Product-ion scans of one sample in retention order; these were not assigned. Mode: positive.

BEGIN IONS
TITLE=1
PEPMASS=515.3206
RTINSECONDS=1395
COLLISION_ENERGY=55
238.9455 100
172.9346 95
282.9224 94
365.8248 82
188.1554 81
END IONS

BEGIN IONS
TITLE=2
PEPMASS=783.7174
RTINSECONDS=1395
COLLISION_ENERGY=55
464.0317 100
644.6303 90
631.0067 83
194.7742 83
60.0131 72
END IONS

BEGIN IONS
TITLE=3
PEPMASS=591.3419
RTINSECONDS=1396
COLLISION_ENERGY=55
312.0952 100
248.7656 87
96.0336 85
98.0402 81
END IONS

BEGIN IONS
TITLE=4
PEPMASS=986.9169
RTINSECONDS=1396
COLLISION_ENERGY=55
766.3109 100
964.6214 91
702.9461 88
274.9301 84
165.1009 78
88.8742 73
89.0494 72
END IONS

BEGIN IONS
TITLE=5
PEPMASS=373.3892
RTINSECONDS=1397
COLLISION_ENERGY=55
236.8371 100
132.9949 73
65.8871 70
50.9263 64
END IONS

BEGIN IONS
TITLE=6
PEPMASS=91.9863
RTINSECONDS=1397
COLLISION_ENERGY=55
72.9925 100
56.6597 98
63.0428 91
89.5810 89
63.7269 88
END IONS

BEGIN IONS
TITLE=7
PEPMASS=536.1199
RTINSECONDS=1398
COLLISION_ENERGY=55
151.9948 100
200.9136 100
127.1190 96
182.0930 92
END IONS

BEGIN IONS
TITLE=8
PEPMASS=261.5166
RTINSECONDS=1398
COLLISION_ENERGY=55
234.1284 100
232.8381 95
168.0684 95
190.7800 87
END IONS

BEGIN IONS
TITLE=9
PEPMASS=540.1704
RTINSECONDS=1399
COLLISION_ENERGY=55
146.0207 100
384.4897 94
155.4763 90
71.2889 79
60.6004 76
53.5585 75
END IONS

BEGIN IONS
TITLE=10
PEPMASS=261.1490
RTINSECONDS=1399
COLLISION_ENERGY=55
119.0304 100
114.8736 70
126.0135 68
71.0490 65
END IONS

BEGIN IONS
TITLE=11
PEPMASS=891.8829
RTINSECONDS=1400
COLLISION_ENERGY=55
447.1885 100
68.4686 90
65.1772 89
153.6041 82
END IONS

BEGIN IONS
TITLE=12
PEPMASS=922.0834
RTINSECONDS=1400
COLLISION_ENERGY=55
585.2175 100
539.4403 88
729.4869 81
696.3978 78
459.4436 75
510.6558 72
202.2578 67
END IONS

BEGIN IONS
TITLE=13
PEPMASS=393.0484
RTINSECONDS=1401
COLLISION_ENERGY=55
352.6427 100
240.6116 88
172.3947 87
80.1960 86
72.1386 86
104.3247 83
56.6345 78
65.8656 75
END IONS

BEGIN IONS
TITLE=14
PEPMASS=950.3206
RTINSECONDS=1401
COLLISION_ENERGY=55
212.0843 100
79.2013 80
87.1746 76
191.8913 72
201.5297 72
132.4050 72
74.6378 69
72.6778 69
END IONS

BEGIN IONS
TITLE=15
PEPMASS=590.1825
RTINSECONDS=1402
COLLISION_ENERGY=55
52.8534 100
140.2129 90
64.6208 85
94.8523 79
74.3542 77
END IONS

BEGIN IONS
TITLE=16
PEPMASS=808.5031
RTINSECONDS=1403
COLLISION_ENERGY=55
740.5907 100
657.9370 92
161.8964 86
74.2513 85
60.2117 76
79.6101 75
END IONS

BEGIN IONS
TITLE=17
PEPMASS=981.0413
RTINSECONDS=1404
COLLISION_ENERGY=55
701.0502 100
891.0305 96
901.0189 94
530.1391 92
964.8516 91
229.8843 80
71.0589 73
78.0297 67
END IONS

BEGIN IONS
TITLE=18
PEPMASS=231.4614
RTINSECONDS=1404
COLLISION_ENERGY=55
159.2707 100
115.0077 99
67.8567 95
103.6671 91
58.2937 86
106.4080 84
88.5675 83
56.1814 82
58.9342 80
END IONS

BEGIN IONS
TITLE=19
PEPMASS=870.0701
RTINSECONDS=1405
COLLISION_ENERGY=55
807.7554 100
97.9205 83
111.9694 77
76.9559 75
65.9956 73
END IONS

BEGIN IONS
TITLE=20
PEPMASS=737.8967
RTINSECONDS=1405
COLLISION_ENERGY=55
372.7606 100
166.9241 98
61.0481 89
349.3344 88
225.1747 86
96.9201 77
END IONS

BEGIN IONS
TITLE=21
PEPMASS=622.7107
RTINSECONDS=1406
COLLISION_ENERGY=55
85.9790 100
519.6912 96
88.0207 95
459.3875 94
114.9811 94
87.9890 93
55.9945 80
END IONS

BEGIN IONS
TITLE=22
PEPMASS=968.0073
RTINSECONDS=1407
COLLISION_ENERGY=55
777.3104 100
186.1644 99
295.0232 96
283.8484 91
471.6560 90
85.1009 89
88.9623 84
END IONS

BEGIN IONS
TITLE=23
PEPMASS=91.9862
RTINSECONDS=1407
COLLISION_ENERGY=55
55.0662 100
85.1081 97
78.2145 96
57.9171 93
60.2370 89
63.6843 84
61.5076 78
54.7169 77
END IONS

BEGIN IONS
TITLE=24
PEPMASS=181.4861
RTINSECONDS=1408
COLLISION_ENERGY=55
113.0592 100
64.9031 75
83.9116 72
135.0372 64
END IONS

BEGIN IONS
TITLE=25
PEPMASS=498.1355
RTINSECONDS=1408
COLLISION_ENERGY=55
244.8984 100
147.8389 93
174.5757 92
229.6936 90
105.2760 80
58.7199 71
END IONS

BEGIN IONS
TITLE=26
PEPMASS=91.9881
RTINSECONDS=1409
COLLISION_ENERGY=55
79.8506 100
73.3723 98
64.3519 93
63.3570 88
69.3648 83
58.3173 80
52.2068 79
50.2699 79
53.7322 74
END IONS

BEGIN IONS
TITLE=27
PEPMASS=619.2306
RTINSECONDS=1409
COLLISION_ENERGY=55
121.1240 100
196.2058 96
121.0763 88
121.9312 79
61.0331 75
END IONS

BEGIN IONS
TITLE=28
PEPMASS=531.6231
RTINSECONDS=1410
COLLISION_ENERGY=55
364.2693 100
253.2786 95
193.8329 93
60.9465 92
147.9176 87
60.0617 72
END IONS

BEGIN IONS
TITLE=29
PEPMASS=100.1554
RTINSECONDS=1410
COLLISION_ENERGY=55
90.9047 100
75.3968 87
74.1041 85
60.5906 82
53.2056 73
END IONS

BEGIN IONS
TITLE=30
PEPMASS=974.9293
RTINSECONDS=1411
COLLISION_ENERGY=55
105.4489 100
92.3941 90
86.8950 83
76.5254 82
END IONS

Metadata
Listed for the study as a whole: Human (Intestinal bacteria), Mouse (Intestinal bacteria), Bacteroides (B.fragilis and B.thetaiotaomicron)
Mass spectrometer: Thermo Q-Exactive HF
Treatment: 13C-labelled inulin tracer
Time: 24 h
Method: Fmoc-derivatization-LC-HRMS
Material: microbial cells
This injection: sample source: mouse feces
Study: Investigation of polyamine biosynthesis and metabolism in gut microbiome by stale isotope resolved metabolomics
